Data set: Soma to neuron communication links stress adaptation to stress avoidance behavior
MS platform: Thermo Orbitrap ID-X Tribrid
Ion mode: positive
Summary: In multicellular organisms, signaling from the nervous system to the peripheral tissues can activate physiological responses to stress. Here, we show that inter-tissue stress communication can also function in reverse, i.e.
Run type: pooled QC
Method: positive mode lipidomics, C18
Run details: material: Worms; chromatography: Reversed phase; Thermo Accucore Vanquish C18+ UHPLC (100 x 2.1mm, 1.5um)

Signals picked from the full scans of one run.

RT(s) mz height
850 740.5600 7.7e5
850 770.6053 5.1e5
850 608.5253 4.9e5
851 794.5864 1.5e6
851 706.5363 1.0e6
851 758.6049 9.5e5
851 1437.0459 7.0e5
851 607.3920 6.0e5
851 803.6258 6.0e5
851 793.5644 5.8e5
851 608.3939 5.0e5
851 681.4523 4.9e5
851 758.5688 4.8e5
851 1407.0001 3.4e5
851 773.5874 3.2e5
851 1070.7569 2.6e5
851 1475.0611 2.4e5
851 664.5265 2.4e5
851 1363.8550 2.0e5
851 251.1642 1.6e5
851 393.2907 1.5e5
853 1325.9004 1.3e6
853 722.5274 1.3e6
853 1347.8818 1.2e6
853 1430.9951 8.5e5
853 681.4445 7.6e5
853 339.2892 5.5e5
853 778.5907 4.5e5
853 786.5350 4.1e5
853 694.4954 3.1e5
853 730.5385 2.8e5
853 806.6059 2.8e5
853 452.3944 1.8e5
854 720.5116 1.4e6
854 684.5565 1.2e6
854 1463.0624 1.2e6
854 680.4306 7.0e5
854 862.6319 5.2e5
854 774.5405 4.5e5
854 808.6210 3.4e5
854 728.5590 3.2e5
854 806.5690 2.8e5
854 701.4094 2.4e5
854 280.1624 1.6e5
856 748.5850 1.2e6
856 1439.0844 1.1e6
856 795.5884 6.9e5
856 741.5776 6.1e5
856 1380.9845 2.8e5
857 797.6142 7.0e5
857 656.5826 2.7e5
857 819.6214 1.4e5
859 1321.0448 1.2e6
859 1349.0756 7.6e5
859 497.5292 6.0e5
859 1304.0182 5.6e5
859 1326.0002 5.6e5
859 644.6189 4.3e5
859 461.5082 3.3e5
859 1494.1676 1.9e5
860 796.5849 4.6e5
860 627.5923 2.9e5
860 802.5957 2.3e5
860 740.5203 2.0e5
860 374.2174 1.9e5
860 1360.1068 1.6e5
862 433.4767 1.0e6
862 632.5250 9.2e5
862 1304.1178 8.6e5
862 742.6920 7.7e5
862 1441.1810 7.1e5
862 1282.1361 6.6e5
862 1415.1650 6.6e5
862 760.5851 5.3e5
862 1327.1939 4.3e5
862 700.6452 4.1e5
862 620.5247 2.7e5
862 679.5272 2.6e5
862 451.4874 2.3e5
862 1437.1452 2.2e5
862 1463.1616 2.2e5
862 330.1912 1.7e5
862 452.2490 1.6e5
862 698.6293 1.5e5
864 714.6607 4.7e5
864 776.5801 2.3e5
864 1304.0621 2.0e5
865 478.3891 2.3e5
865 466.3010 1.7e5
865 450.3061 1.4e5
867 686.5720 1.6e6
867 663.4958 1.2e6
867 796.6211 9.2e5
867 402.2487 2.3e5
867 348.2381 2.2e5
867 462.3061 2.1e5
867 688.5278 2.1e5
867 797.5878 1.8e5
867 422.2748 1.7e5
868 772.5855 6.6e5
